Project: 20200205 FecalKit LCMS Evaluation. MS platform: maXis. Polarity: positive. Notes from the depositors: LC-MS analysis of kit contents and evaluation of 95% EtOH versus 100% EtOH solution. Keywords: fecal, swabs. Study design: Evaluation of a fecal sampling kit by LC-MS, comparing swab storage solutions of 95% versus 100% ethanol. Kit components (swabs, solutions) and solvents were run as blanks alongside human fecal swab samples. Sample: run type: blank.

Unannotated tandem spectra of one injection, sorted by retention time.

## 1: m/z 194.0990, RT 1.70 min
MZ 84.9283 i 7
MZ 89.0290 i 6
MZ 114.9785 i 6
MZ 116.9342 i 8
MZ 130.9772 i 13
MZ 135.0205 i 26
MZ 136.9099 i 6
MZ 140.9774 i 10
MZ 141.8941 i 3
MZ 142.9799 i 7
MZ 147.0977 i 9
MZ 147.9670 i 7
MZ 148.9991 i 7
MZ 150.1273 i 10
MZ 151.0880 i 6
MZ 152.9079 i 6
MZ 153.9310 i 15
MZ 154.9473 i 5
MZ 159.9734 i 7
MZ 164.9615 i 8
MZ 171.0957 i 6
MZ 171.9417 i 6
MZ 172.9321 i 8
MZ 176.9608 i 6
MZ 176.9867 i 12
MZ 194.0999 i 100

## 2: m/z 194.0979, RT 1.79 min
MZ 84.9275 i 7
MZ 100.9453 i 11
MZ 126.9464 i 10
MZ 133.0585 i 10
MZ 134.9189 i 10
MZ 135.0206 i 35
MZ 155.9869 i 12
MZ 166.9588 i 14
MZ 169.0939 i 5
MZ 170.9473 i 7
MZ 174.9603 i 9
MZ 194.0989 i 100

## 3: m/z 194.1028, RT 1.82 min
MZ 82.9033 i 19
MZ 84.9290 i 17
MZ 116.9049 i 8
MZ 119.0583 i 14
MZ 133.0583 i 11
MZ 135.0235 i 100
MZ 137.0779 i 16
MZ 153.9251 i 16

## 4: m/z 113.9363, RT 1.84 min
MZ 90.9173 i 6
MZ 99.9787 i 7
MZ 100.9110 i 5
MZ 113.9367 i 100

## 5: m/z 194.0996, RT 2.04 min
MZ 84.9287 i 6
MZ 99.9605 i 19
MZ 107.0199 i 8
MZ 133.9865 i 16
MZ 134.0461 i 8
MZ 135.0200 i 63
MZ 152.9321 i 9
MZ 153.9323 i 5
MZ 154.0321 i 12
MZ 158.9399 i 9
MZ 169.9050 i 9
MZ 170.9535 i 21
MZ 176.9886 i 19
MZ 194.0997 i 100

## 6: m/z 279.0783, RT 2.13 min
MZ 92.0199 i 13
MZ 94.0351 i 2
MZ 103.9560 i 2
MZ 108.0163 i 9
MZ 122.0443 i 6
MZ 123.0537 i 2
MZ 124.0616 i 42
MZ 125.0650 i 5
MZ 136.9977 i 2
MZ 155.9898 i 35
MZ 156.9914 i 3
MZ 186.0149 i 19
MZ 187.0152 i 4
MZ 188.0148 i 2
MZ 189.8886 i 2
MZ 195.8932 i 3
MZ 204.0251 i 24
MZ 211.0822 i 4
MZ 213.0932 i 6
MZ 215.1067 i 3
MZ 224.9205 i 3
MZ 234.8868 i 2
MZ 245.9733 i 2
MZ 249.9613 i 2
MZ 250.9216 i 3
MZ 256.7836 i 2
MZ 263.7121 i 2
MZ 279.0788 i 100

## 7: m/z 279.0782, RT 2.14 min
MZ 92.0201 i 6
MZ 93.0183 i 1
MZ 108.0175 i 10
MZ 109.0219 i 1
MZ 120.0288 i 1
MZ 122.0440 i 2
MZ 123.0539 i 1
MZ 124.0618 i 25
MZ 125.0657 i 2
MZ 155.9903 i 20
MZ 156.9912 i 2
MZ 157.9897 i 1
MZ 174.0030 i 1
MZ 186.0135 i 23
MZ 187.0185 i 2
MZ 188.0076 i 1
MZ 196.0726 i 1
MZ 204.0265 i 18
MZ 205.0272 i 2
MZ 206.0169 i 1
MZ 213.0966 i 5
MZ 215.1087 i 1
MZ 279.0791 i 100

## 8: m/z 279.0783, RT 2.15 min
MZ 92.0199 i 4
MZ 108.0169 i 6
MZ 109.0190 i 1
MZ 122.0452 i 1
MZ 123.0536 i 1
MZ 124.0614 i 19
MZ 125.0632 i 1
MZ 155.9895 i 17
MZ 156.9925 i 1
MZ 186.0145 i 18
MZ 187.0156 i 1
MZ 196.0680 i 1
MZ 204.0267 i 15
MZ 205.0288 i 1
MZ 206.0236 i 1
MZ 213.0956 i 5
MZ 214.1009 i 1
MZ 279.0785 i 100

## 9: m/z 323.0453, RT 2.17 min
MZ 121.0709 i 7
MZ 130.9818 i 11
MZ 133.0763 i 7
MZ 139.8615 i 9
MZ 150.9459 i 9
MZ 188.0488 i 7
MZ 196.9420 i 7
MZ 204.8772 i 10
MZ 210.9102 i 7
MZ 226.9687 i 11
MZ 231.9010 i 15
MZ 234.8609 i 7
MZ 235.0986 i 6
MZ 245.0539 i 6
MZ 257.1280 i 11
MZ 258.8786 i 9
MZ 262.8064 i 7
MZ 265.0895 i 7
MZ 275.0646 i 8
MZ 276.1175 i 15
MZ 279.0820 i 8
MZ 287.9634 i 13
MZ 288.8888 i 9
MZ 289.3072 i 5
MZ 305.0710 i 11
MZ 321.1558 i 9
MZ 321.2314 i 13
MZ 323.0432 i 100

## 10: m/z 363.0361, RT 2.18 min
MZ 180.0197 i 12
MZ 180.8743 i 8
MZ 192.9469 i 8
MZ 210.8270 i 8
MZ 224.9317 i 12
MZ 238.8582 i 9
MZ 261.8698 i 8
MZ 269.7938 i 10
MZ 271.9865 i 10
MZ 278.0048 i 9
MZ 278.9150 i 10
MZ 285.8471 i 10
MZ 290.9102 i 15
MZ 291.0001 i 10
MZ 301.0643 i 26
MZ 310.9756 i 9
MZ 312.9313 i 8
MZ 316.8983 i 9
MZ 317.0225 i 32
MZ 317.1028 i 15
MZ 319.0191 i 8
MZ 327.9571 i 13
MZ 335.0376 i 56
MZ 339.8953 i 8
MZ 344.0387 i 13
MZ 353.0516 i 28
MZ 354.0282 i 9
MZ 363.0364 i 100

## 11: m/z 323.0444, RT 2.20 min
MZ 80.9158 i 5
MZ 101.0342 i 7
MZ 113.9481 i 5
MZ 123.0521 i 5
MZ 137.0337 i 7
MZ 148.9880 i 5
MZ 180.9265 i 7
MZ 187.9756 i 4
MZ 195.0118 i 6
MZ 196.9567 i 7
MZ 198.1443 i 6
MZ 200.8492 i 6
MZ 204.9008 i 6
MZ 209.9632 i 6
MZ 228.9899 i 5
MZ 244.0172 i 4
MZ 249.9872 i 5
MZ 250.9330 i 8
MZ 260.9448 i 5
MZ 276.9171 i 7
MZ 278.1171 i 5
MZ 298.9459 i 5
MZ 302.8695 i 4
MZ 306.8349 i 5
MZ 316.9602 i 7
MZ 317.0151 i 7
MZ 319.2732 i 6
MZ 323.0464 i 100

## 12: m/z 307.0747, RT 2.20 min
MZ 96.0384 i 7
MZ 109.0721 i 9
MZ 119.9972 i 10
MZ 123.0538 i 8
MZ 124.0635 i 20
MZ 125.0448 i 10
MZ 130.9807 i 7
MZ 136.9839 i 11
MZ 140.9905 i 12
MZ 149.0328 i 8
MZ 179.0866 i 9
MZ 182.0799 i 9
MZ 183.9853 i 14
MZ 186.0104 i 13
MZ 192.8905 i 11
MZ 195.9560 i 8
MZ 196.0737 i 15
MZ 200.8498 i 10
MZ 204.0173 i 12
MZ 213.0974 i 8
MZ 214.0999 i 9
MZ 215.8883 i 15
MZ 248.9454 i 8
MZ 250.9724 i 7
MZ 259.0518 i 10
MZ 265.8747 i 12
MZ 301.8954 i 10
MZ 307.0763 i 100

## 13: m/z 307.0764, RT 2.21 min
MZ 92.0187 i 14
MZ 107.0617 i 6
MZ 123.0563 i 8
MZ 124.0609 i 21
MZ 125.0676 i 5
MZ 136.0109 i 7
MZ 155.0166 i 7
MZ 183.9901 i 8
MZ 187.0344 i 5
MZ 200.9518 i 5
MZ 201.8544 i 7
MZ 206.8817 i 5
MZ 212.0523 i 6
MZ 213.0931 i 6
MZ 213.9571 i 6
MZ 214.0983 i 7
MZ 214.9431 i 7
MZ 219.1152 i 6
MZ 230.9584 i 6
MZ 240.9288 i 9
MZ 241.0919 i 5
MZ 242.0937 i 9
MZ 248.1392 i 7
MZ 263.8751 i 9
MZ 299.0126 i 5
MZ 305.1244 i 11
MZ 305.1559 i 10
MZ 307.0765 i 100

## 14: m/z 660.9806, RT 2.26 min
MZ 184.0793 i 57
MZ 259.8134 i 43
MZ 263.0122 i 54
MZ 342.8751 i 46
MZ 349.0112 i 47
MZ 363.0082 i 53
MZ 380.8864 i 51
MZ 404.7119 i 46
MZ 406.1678 i 50
MZ 423.2255 i 57
MZ 426.7979 i 46
MZ 441.1175 i 44
MZ 465.3923 i 66
MZ 498.8313 i 46
MZ 528.2356 i 50
MZ 529.9471 i 47
MZ 532.0231 i 50
MZ 532.2272 i 43
MZ 537.7795 i 47
MZ 550.4774 i 43
MZ 582.0594 i 61
MZ 587.7952 i 44
MZ 597.2818 i 50
MZ 615.8843 i 56
MZ 641.0041 i 100
MZ 644.0133 i 56
MZ 651.2478 i 56
MZ 657.6492 i 56

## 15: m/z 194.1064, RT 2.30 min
MZ 76.8965 i 18
MZ 84.9301 i 14
MZ 89.0293 i 18
MZ 97.9626 i 15
MZ 99.9619 i 22
MZ 112.9613 i 16
MZ 125.9693 i 16
MZ 127.9344 i 20
MZ 128.9620 i 33
MZ 135.0201 i 100
MZ 137.9409 i 19
MZ 138.0301 i 19
MZ 138.9113 i 24
MZ 149.0969 i 18
MZ 152.9277 i 25
MZ 153.9299 i 9
MZ 154.9430 i 17
MZ 162.0059 i 18
MZ 163.0343 i 18
MZ 164.9587 i 16
MZ 166.9890 i 15
MZ 169.9482 i 18
MZ 169.9853 i 17
MZ 181.9648 i 16

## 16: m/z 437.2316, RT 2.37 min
MZ 90.9458 i 12
MZ 130.0166 i 10
MZ 137.0028 i 10
MZ 152.8662 i 10
MZ 176.9868 i 8
MZ 185.9296 i 9
MZ 204.9309 i 11
MZ 209.8404 i 9
MZ 222.9164 i 12
MZ 265.8449 i 14
MZ 271.8900 i 15
MZ 282.0611 i 6
MZ 288.9475 i 13
MZ 298.8453 i 7
MZ 313.8206 i 16
MZ 328.3842 i 11
MZ 349.7131 i 6
MZ 352.9286 i 9
MZ 354.9169 i 15
MZ 360.9839 i 10
MZ 364.7115 i 11
MZ 376.9575 i 10
MZ 378.9727 i 7
MZ 392.9313 i 14
MZ 400.8437 i 11
MZ 402.9362 i 14
MZ 413.5048 i 10
MZ 437.2350 i 100

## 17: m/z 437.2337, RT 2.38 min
MZ 129.9161 i 10
MZ 165.0003 i 9
MZ 204.8739 i 8
MZ 217.0529 i 9
MZ 229.9142 i 10
MZ 244.8044 i 7
MZ 265.1189 i 11
MZ 270.9788 i 11
MZ 277.8107 i 11
MZ 295.1096 i 10
MZ 328.9135 i 10
MZ 338.9184 i 15
MZ 339.9034 i 9
MZ 340.8130 i 8
MZ 340.8756 i 7
MZ 354.9064 i 11
MZ 384.4105 i 11
MZ 386.3980 i 8
MZ 389.8636 i 11
MZ 389.9684 i 11
MZ 393.8127 i 9
MZ 393.8485 i 7
MZ 394.1128 i 10
MZ 396.9643 i 9
MZ 398.8658 i 8
MZ 415.9796 i 8
MZ 435.1985 i 8
MZ 437.2332 i 100

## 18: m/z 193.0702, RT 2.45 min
MZ 80.9611 i 43
MZ 90.9480 i 24
MZ 130.9812 i 51
MZ 135.0184 i 100
MZ 135.9694 i 36
MZ 141.9469 i 43
MZ 144.9824 i 45
MZ 148.9855 i 49
MZ 152.9329 i 38
MZ 154.0421 i 51
MZ 155.9812 i 50
MZ 168.9639 i 38
MZ 169.9476 i 40
MZ 170.9243 i 23
MZ 178.9471 i 35
MZ 190.9196 i 32

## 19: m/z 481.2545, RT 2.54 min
MZ 191.0565 i 7
MZ 200.9310 i 5
MZ 208.8876 i 6
MZ 231.8857 i 8
MZ 263.8592 i 5
MZ 274.8107 i 7
MZ 275.9569 i 6
MZ 294.8862 i 10
MZ 295.1806 i 8
MZ 303.7672 i 6
MZ 313.7982 i 5
MZ 317.9431 i 6
MZ 323.2158 i 6
MZ 331.3422 i 7
MZ 340.2930 i 7
MZ 362.8326 i 8
MZ 364.8929 i 8
MZ 373.8001 i 5
MZ 401.1033 i 7
MZ 403.4166 i 6
MZ 408.9094 i 7
MZ 418.8537 i 7
MZ 421.7709 i 6
MZ 422.9147 i 5
MZ 437.9554 i 5
MZ 443.4553 i 5
MZ 443.9593 i 8
MZ 481.2581 i 100

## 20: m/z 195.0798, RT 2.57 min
MZ 81.9136 i 22
MZ 117.0340 i 30
MZ 133.0590 i 25
MZ 135.0211 i 100
MZ 136.0196 i 26
MZ 149.1065 i 17
MZ 160.9660 i 34
MZ 174.9509 i 16

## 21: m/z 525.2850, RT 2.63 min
MZ 213.0353 i 7
MZ 225.9266 i 7
MZ 263.8250 i 8
MZ 266.8051 i 5
MZ 271.1173 i 8
MZ 304.8607 i 6
MZ 346.8704 i 7
MZ 348.7737 i 6
MZ 348.8340 i 9
MZ 349.1870 i 6
MZ 349.8667 i 6
MZ 360.8477 i 5
MZ 372.8084 i 6
MZ 394.0960 i 11
MZ 414.3238 i 8
MZ 436.0805 i 6
MZ 444.9774 i 6
MZ 446.9811 i 6
MZ 451.9643 i 7
MZ 452.8132 i 7
MZ 464.8650 i 6
MZ 470.8336 i 5
MZ 472.9398 i 7
MZ 475.4295 i 5
MZ 488.7542 i 6
MZ 494.0130 i 7
MZ 497.0176 i 6
MZ 525.2871 i 100

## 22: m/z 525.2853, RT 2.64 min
MZ 115.0126 i 5
MZ 116.8905 i 4
MZ 203.0606 i 4
MZ 211.0493 i 4
MZ 214.9023 i 4
MZ 222.9614 i 4
MZ 228.9126 i 5
MZ 240.0458 i 4
MZ 256.7959 i 3
MZ 286.0692 i 5
MZ 289.0889 i 3
MZ 291.7848 i 4
MZ 310.9768 i 4
MZ 338.8405 i 4
MZ 349.8893 i 5
MZ 367.8315 i 3
MZ 396.8044 i 6
MZ 427.8661 i 4
MZ 428.6714 i 5
MZ 451.9517 i 7
MZ 467.2880 i 3
MZ 468.2673 i 5
MZ 471.4994 i 4
MZ 479.4814 i 7
MZ 504.7795 i 5
MZ 506.0067 i 3
MZ 507.0040 i 4
MZ 525.2857 i 100

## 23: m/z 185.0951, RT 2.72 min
MZ 74.9957 i 17
MZ 82.9902 i 8
MZ 84.9289 i 26
MZ 97.9657 i 10
MZ 98.9425 i 30
MZ 102.0033 i 26
MZ 107.9526 i 7
MZ 125.9646 i 15
MZ 127.9499 i 7
MZ 138.9837 i 11
MZ 143.9346 i 17
MZ 143.9709 i 6
MZ 144.9692 i 15
MZ 145.0774 i 12
MZ 158.0585 i 9
MZ 163.0937 i 6
MZ 182.0519 i 8
MZ 185.0976 i 100

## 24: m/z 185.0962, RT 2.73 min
MZ 84.9295 i 15
MZ 97.0380 i 8
MZ 97.0722 i 10
MZ 97.9418 i 6
MZ 101.9231 i 8
MZ 117.0112 i 9
MZ 127.0702 i 7
MZ 128.9281 i 7
MZ 130.9787 i 5
MZ 131.9436 i 5
MZ 134.9869 i 6
MZ 136.9283 i 9
MZ 137.9583 i 12
MZ 142.9380 i 7
MZ 143.9354 i 6
MZ 143.9830 i 9
MZ 144.9785 i 5
MZ 145.0798 i 15
MZ 157.0876 i 8
MZ 157.9774 i 6
MZ 160.9299 i 6
MZ 160.9677 i 7
MZ 161.0808 i 7
MZ 161.9828 i 12
MZ 162.9832 i 8
MZ 163.0946 i 41
MZ 171.0337 i 10
MZ 185.0948 i 100

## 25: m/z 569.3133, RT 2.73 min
MZ 97.0339 i 5
MZ 130.9757 i 7
MZ 177.9767 i 5
MZ 185.0396 i 7
MZ 202.9416 i 4
MZ 245.1190 i 5
MZ 251.9251 i 7
MZ 302.9213 i 6
MZ 306.7817 i 5
MZ 322.1650 i 5
MZ 325.8499 i 7
MZ 328.7971 i 5
MZ 331.9803 i 7
MZ 355.0432 i 6
MZ 366.9220 i 5
MZ 369.9329 i 7
MZ 373.0186 i 3
MZ 377.8699 i 6
MZ 378.8386 i 5
MZ 396.9522 i 5
MZ 401.1852 i 5
MZ 428.0726 i 7
MZ 449.0175 i 7
MZ 455.7498 i 4
MZ 463.4809 i 7
MZ 486.9595 i 7
MZ 506.3249 i 5
MZ 569.3120 i 100

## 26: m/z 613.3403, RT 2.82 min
MZ 115.0092 i 10
MZ 176.9185 i 9
MZ 198.8979 i 12
MZ 238.9442 i 9
MZ 243.8232 i 11
MZ 268.0219 i 11
MZ 276.8560 i 10
MZ 290.8270 i 10
MZ 291.8621 i 11
MZ 320.9602 i 10
MZ 354.8919 i 14
MZ 358.8814 i 10
MZ 417.1451 i 10
MZ 431.4257 i 14
MZ 470.9435 i 11
MZ 498.0441 i 8
MZ 503.9100 i 11
MZ 507.9924 i 8
MZ 516.0025 i 9
MZ 517.8961 i 8
MZ 522.9097 i 8
MZ 539.1191 i 8
MZ 547.8755 i 8
MZ 556.8556 i 8
MZ 558.7539 i 13
MZ 597.1151 i 8
MZ 610.3309 i 17
MZ 613.3383 i 100

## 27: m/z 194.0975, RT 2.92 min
MZ 98.9761 i 7
MZ 101.9097 i 7
MZ 109.9297 i 9
MZ 130.9786 i 9
MZ 134.9221 i 7
MZ 135.0200 i 65
MZ 143.9709 i 8
MZ 148.8733 i 7
MZ 148.9653 i 13
MZ 151.9304 i 12
MZ 152.9551 i 7
MZ 154.9844 i 9
MZ 156.9994 i 8
MZ 157.0435 i 8
MZ 164.8995 i 9
MZ 166.8422 i 12
MZ 170.8829 i 8
MZ 170.9234 i 10
MZ 170.9555 i 9
MZ 177.0087 i 7
MZ 194.0982 i 100

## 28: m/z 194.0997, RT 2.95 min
MZ 84.9279 i 6
MZ 112.0472 i 6
MZ 112.9606 i 7
MZ 121.0050 i 6
MZ 130.0319 i 7
MZ 135.0179 i 24
MZ 138.0425 i 5
MZ 145.0828 i 6
MZ 148.9917 i 12
MZ 151.9228 i 6
MZ 152.9302 i 5
MZ 154.9423 i 6
MZ 167.8973 i 7
MZ 180.8889 i 8
MZ 194.1006 i 100

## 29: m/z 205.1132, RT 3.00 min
MZ 112.9666 i 16
MZ 128.9276 i 4
MZ 132.9697 i 5
MZ 146.9126 i 8
MZ 147.0349 i 8
MZ 158.9666 i 6
MZ 161.9173 i 7
MZ 164.9942 i 8
MZ 165.0385 i 3
MZ 165.0936 i 7
MZ 176.8688 i 4
MZ 176.9929 i 7
MZ 177.1104 i 5
MZ 178.0991 i 16
MZ 178.8829 i 4
MZ 181.9269 i 6
MZ 193.0179 i 7
MZ 193.0826 i 5
MZ 205.1137 i 100

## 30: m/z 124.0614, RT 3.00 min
MZ 84.9282 i 20
MZ 91.9086 i 11
MZ 105.9692 i 10
MZ 113.9360 i 10
MZ 115.9376 i 10
MZ 124.0622 i 100

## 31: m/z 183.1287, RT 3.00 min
MZ 84.9307 i 20
MZ 85.0362 i 14
MZ 97.9405 i 100
MZ 101.0012 i 16
MZ 101.9229 i 31
MZ 113.9413 i 28
MZ 119.0009 i 15
MZ 121.9720 i 12
MZ 128.9888 i 10
MZ 137.0486 i 12
MZ 138.8700 i 11
MZ 140.9351 i 12
MZ 141.9114 i 10
MZ 141.9356 i 80
MZ 143.9368 i 11
MZ 148.9550 i 9
MZ 150.0340 i 11
MZ 150.9331 i 11
MZ 154.9771 i 15
MZ 155.0013 i 20
MZ 156.1171 i 85
MZ 157.1165 i 15
MZ 158.9475 i 26
MZ 159.9489 i 42
MZ 160.9458 i 11
MZ 162.0104 i 12
MZ 165.9501 i 11
MZ 166.9949 i 9

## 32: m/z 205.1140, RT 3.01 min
MZ 102.9855 i 4
MZ 115.9318 i 4
MZ 128.9600 i 3
MZ 141.0484 i 4
MZ 146.9501 i 3
MZ 153.0286 i 3
MZ 161.0414 i 3
MZ 168.8850 i 3
MZ 173.0588 i 3
MZ 176.9834 i 3
MZ 177.9504 i 5
MZ 178.0972 i 21
MZ 180.9156 i 2
MZ 180.9796 i 4
MZ 183.9860 i 3
MZ 186.1042 i 4
MZ 198.0145 i 3
MZ 202.9986 i 4
MZ 205.1131 i 100

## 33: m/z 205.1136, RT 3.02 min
MZ 83.0330 i 8
MZ 84.9289 i 7
MZ 85.0352 i 6
MZ 112.9642 i 6
MZ 130.8669 i 8
MZ 133.0775 i 4
MZ 134.9154 i 7
MZ 142.0241 i 11
MZ 144.9667 i 6
MZ 150.0483 i 7
MZ 159.9483 i 6
MZ 169.9232 i 8
MZ 171.0117 i 5
MZ 176.9874 i 8
MZ 178.0989 i 21
MZ 179.0867 i 7
MZ 180.9079 i 6
MZ 191.9496 i 7
MZ 195.8971 i 7
MZ 205.1131 i 100

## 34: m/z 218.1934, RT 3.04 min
MZ 116.9795 i 9
MZ 118.9378 i 15
MZ 119.0588 i 10
MZ 124.9725 i 11
MZ 129.9239 i 9
MZ 130.9778 i 33
MZ 131.1042 i 9
MZ 135.0229 i 12
MZ 136.9074 i 10
MZ 139.0484 i 13
MZ 148.9514 i 17
MZ 155.9518 i 16
MZ 158.9430 i 13
MZ 170.9709 i 10
MZ 176.9396 i 12
MZ 176.9850 i 39
MZ 183.0493 i 10
MZ 186.9750 i 10
MZ 187.1190 i 17
MZ 188.9020 i 11
MZ 191.0396 i 13
MZ 196.8870 i 21
MZ 196.9189 i 13
MZ 198.9309 i 13
MZ 200.1834 i 15
MZ 206.0050 i 13
MZ 206.0907 i 13
MZ 218.1954 i 100

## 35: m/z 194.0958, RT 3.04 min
MZ 84.9271 i 3
MZ 90.9472 i 8
MZ 99.9606 i 8
MZ 101.9313 i 7
MZ 117.9780 i 6
MZ 130.9758 i 6
MZ 133.0092 i 6
MZ 133.9310 i 5
MZ 135.0215 i 15
MZ 141.9477 i 6
MZ 144.9052 i 7
MZ 152.9267 i 5
MZ 159.9836 i 3
MZ 172.9416 i 5
MZ 178.9679 i 7
MZ 194.0986 i 100

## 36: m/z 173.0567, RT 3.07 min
MZ 82.0338 i 8
MZ 84.9277 i 25
MZ 87.9837 i 30
MZ 103.9781 i 7
MZ 108.9557 i 7
MZ 111.9686 i 12
MZ 115.9309 i 9
MZ 125.9650 i 17
MZ 131.9050 i 38
MZ 131.9803 i 100
MZ 141.9254 i 5
MZ 148.9849 i 8
MZ 149.9188 i 10
MZ 149.9926 i 52
MZ 153.9357 i 6
MZ 154.0711 i 10
MZ 161.0492 i 10
MZ 161.9360 i 11

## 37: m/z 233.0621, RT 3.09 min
MZ 80.9120 i 8
MZ 84.9317 i 6
MZ 92.9907 i 10
MZ 99.9584 i 7
MZ 112.9628 i 9
MZ 114.8933 i 7
MZ 127.0104 i 8
MZ 150.9230 i 9
MZ 151.9565 i 6
MZ 159.0399 i 6
MZ 159.1323 i 8
MZ 161.9411 i 10
MZ 161.9916 i 8
MZ 163.8965 i 7
MZ 171.9366 i 7
MZ 184.0874 i 7
MZ 184.9876 i 6
MZ 188.1255 i 6
MZ 188.8118 i 12
MZ 188.9374 i 6
MZ 192.9281 i 10
MZ 200.9714 i 12
MZ 207.9740 i 4
MZ 210.9426 i 6
MZ 218.9490 i 7
MZ 221.9942 i 10
MZ 226.9692 i 6
MZ 233.0638 i 100

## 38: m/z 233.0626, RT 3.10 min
MZ 82.9882 i 8
MZ 85.9329 i 8
MZ 110.9839 i 4
MZ 111.0516 i 5
MZ 115.0090 i 10
MZ 125.9611 i 7
MZ 132.8634 i 7
MZ 145.9966 i 7
MZ 152.9240 i 9
MZ 162.9900 i 9
MZ 166.9229 i 5
MZ 170.8904 i 7
MZ 172.8894 i 6
MZ 176.8799 i 9
MZ 190.9398 i 9
MZ 192.9162 i 7
MZ 193.8927 i 4
MZ 198.8752 i 7
MZ 199.9703 i 11
MZ 200.9568 i 10
MZ 202.9446 i 6
MZ 211.9896 i 5
MZ 224.9370 i 7
MZ 233.0638 i 100

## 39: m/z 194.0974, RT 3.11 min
MZ 84.9301 i 13
MZ 98.9608 i 9
MZ 107.0225 i 15
MZ 108.0266 i 7
MZ 125.9386 i 12
MZ 130.9423 i 7
MZ 130.9745 i 9
MZ 134.8615 i 7
MZ 135.0207 i 26
MZ 137.0737 i 9
MZ 141.0191 i 11
MZ 147.0589 i 8
MZ 152.9236 i 9
MZ 156.9339 i 5
MZ 165.0020 i 3
MZ 169.9396 i 5
MZ 170.9407 i 9
MZ 194.1002 i 100

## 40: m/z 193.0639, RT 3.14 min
MZ 84.9289 i 64
MZ 97.0719 i 26
MZ 103.9438 i 17
MZ 107.0184 i 25
MZ 108.0251 i 20
MZ 108.9621 i 24
MZ 112.9625 i 28
MZ 117.9631 i 16
MZ 130.9126 i 18
MZ 131.9788 i 30
MZ 135.0171 i 86
MZ 152.0242 i 28
MZ 152.9206 i 28
MZ 152.9439 i 24
MZ 166.9565 i 18
MZ 168.9660 i 40
MZ 176.8795 i 28
MZ 178.8991 i 18
MZ 178.9253 i 31
MZ 178.9702 i 28
MZ 193.0645 i 100

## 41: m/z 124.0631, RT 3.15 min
MZ 81.0411 i 11
MZ 81.9075 i 6
MZ 82.9030 i 7
MZ 84.9318 i 9
MZ 99.0137 i 6
MZ 99.9193 i 7
MZ 108.9894 i 7
MZ 109.9182 i 8
MZ 113.9374 i 7
MZ 115.8591 i 5
MZ 115.9163 i 11
MZ 120.0076 i 8
MZ 124.0613 i 100

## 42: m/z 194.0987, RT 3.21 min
MZ 84.9292 i 7
MZ 98.9430 i 3
MZ 99.0126 i 6
MZ 100.9617 i 2
MZ 128.9805 i 5
MZ 130.9773 i 15
MZ 134.9174 i 3
MZ 135.0195 i 30
MZ 136.9003 i 3
MZ 136.9883 i 5
MZ 148.9886 i 5
MZ 151.9280 i 5
MZ 152.9457 i 5
MZ 164.9600 i 12
MZ 169.9406 i 4
MZ 170.9546 i 10
MZ 171.0486 i 7
MZ 176.0887 i 10
MZ 178.9427 i 4
MZ 185.8615 i 4
MZ 194.0986 i 100

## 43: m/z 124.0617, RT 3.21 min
MZ 81.9049 i 6
MZ 83.0316 i 12
MZ 84.9317 i 18
MZ 102.9454 i 5
MZ 106.9368 i 10
MZ 114.9412 i 9
MZ 124.0621 i 100

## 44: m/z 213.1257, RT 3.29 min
MZ 82.9908 i 9
MZ 84.9291 i 36
MZ 84.9876 i 11
MZ 111.0150 i 6
MZ 113.0535 i 9
MZ 125.9599 i 76
MZ 127.0054 i 21
MZ 131.9062 i 15
MZ 133.0790 i 7
MZ 139.0529 i 11
MZ 143.9721 i 21
MZ 150.9811 i 6
MZ 153.0705 i 8
MZ 157.0338 i 9
MZ 158.9768 i 5
MZ 164.0540 i 11
MZ 168.9326 i 11
MZ 168.9977 i 8
MZ 170.9056 i 16
MZ 171.9650 i 8
MZ 173.8886 i 5
MZ 177.9694 i 8
MZ 179.0798 i 18
MZ 184.9249 i 6
MZ 192.9871 i 6
MZ 197.1336 i 6
MZ 207.9513 i 10
MZ 213.1259 i 100

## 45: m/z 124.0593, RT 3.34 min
MZ 83.0311 i 8
MZ 84.9313 i 9
MZ 113.9361 i 6
MZ 116.9484 i 6
MZ 124.0613 i 100

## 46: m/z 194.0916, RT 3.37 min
MZ 99.9605 i 13
MZ 102.9419 i 15
MZ 107.0196 i 16
MZ 121.9685 i 17
MZ 123.0163 i 16
MZ 129.0443 i 12
MZ 132.9362 i 15
MZ 133.0661 i 12
MZ 133.9087 i 16
MZ 135.0199 i 100
MZ 137.0025 i 21
MZ 138.9737 i 18
MZ 166.8405 i 16
MZ 171.0354 i 17
MZ 172.0553 i 18
MZ 178.9728 i 13
MZ 179.9163 i 11
MZ 186.8503 i 15

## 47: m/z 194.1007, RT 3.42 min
MZ 84.9308 i 6
MZ 98.9525 i 9
MZ 99.9616 i 7
MZ 112.9641 i 15
MZ 118.9826 i 5
MZ 131.0595 i 8
MZ 131.9583 i 5
MZ 133.0095 i 8
MZ 135.0172 i 16
MZ 151.9213 i 4
MZ 152.9425 i 9
MZ 170.8933 i 7
MZ 170.9546 i 4
MZ 183.9127 i 7
MZ 184.9734 i 11
MZ 194.1002 i 100

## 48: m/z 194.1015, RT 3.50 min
MZ 84.9273 i 8
MZ 89.0280 i 7
MZ 99.9582 i 11
MZ 114.9838 i 7
MZ 128.0235 i 7
MZ 130.9755 i 14
MZ 132.9706 i 9
MZ 133.0596 i 7
MZ 134.9852 i 5
MZ 135.0222 i 19
MZ 135.0562 i 6
MZ 148.9898 i 8
MZ 150.8700 i 11
MZ 151.9149 i 4
MZ 152.9200 i 5
MZ 152.9622 i 8
MZ 166.8446 i 8
MZ 170.9517 i 6
MZ 194.1002 i 100

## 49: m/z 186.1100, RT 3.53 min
MZ 84.9292 i 26
MZ 99.0369 i 8
MZ 101.9592 i 8
MZ 109.0778 i 11
MZ 116.9451 i 8
MZ 117.9560 i 11
MZ 126.9142 i 7
MZ 127.0683 i 20
MZ 127.9488 i 8
MZ 128.0646 i 6
MZ 128.9131 i 8
MZ 134.9185 i 9
MZ 141.0687 i 11
MZ 141.9369 i 7
MZ 142.9429 i 7
MZ 143.9779 i 15
MZ 144.9709 i 15
MZ 145.0804 i 44
MZ 145.9025 i 8
MZ 146.0836 i 11
MZ 162.9852 i 8
MZ 163.0941 i 100
MZ 163.9221 i 7
MZ 166.0486 i 8
MZ 168.9585 i 8
MZ 169.0676 i 7
MZ 181.1055 i 13
MZ 186.1118 i 8

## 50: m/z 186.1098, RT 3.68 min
MZ 83.0550 i 8
MZ 84.9286 i 16
MZ 85.0149 i 8
MZ 88.9915 i 6
MZ 97.0170 i 8
MZ 99.0352 i 6
MZ 101.9200 i 6
MZ 115.0353 i 13
MZ 119.9233 i 6
MZ 127.0689 i 21
MZ 128.0725 i 7
MZ 129.9411 i 9
MZ 133.9423 i 6
MZ 139.9845 i 9
MZ 141.1083 i 10
MZ 143.9367 i 8
MZ 145.0796 i 69
MZ 156.0475 i 8
MZ 163.0943 i 100
MZ 163.9223 i 13
MZ 164.0973 i 9
MZ 167.1293 i 8
MZ 168.9494 i 6
MZ 174.9228 i 8
MZ 179.9941 i 6
MZ 181.1044 i 17
MZ 182.1108 i 6
MZ 186.1122 i 47

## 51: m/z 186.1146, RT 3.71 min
MZ 84.9298 i 7
MZ 89.9902 i 9
MZ 97.9805 i 7
MZ 99.0341 i 21
MZ 116.0147 i 11
MZ 125.9434 i 8
MZ 127.0695 i 51
MZ 128.9221 i 14
MZ 129.9452 i 7
MZ 130.9792 i 7
MZ 132.9303 i 6
MZ 135.9215 i 6
MZ 143.9341 i 12
MZ 144.1006 i 7
MZ 144.9694 i 6
MZ 145.0813 i 69
MZ 145.9060 i 13
MZ 146.0842 i 10
MZ 157.0552 i 9
MZ 161.9257 i 10
MZ 161.9840 i 9
MZ 163.0938 i 100
MZ 164.0956 i 19
MZ 164.9770 i 6
MZ 167.1227 i 6
MZ 169.0492 i 5
MZ 172.9476 i 8
MZ 181.1044 i 14
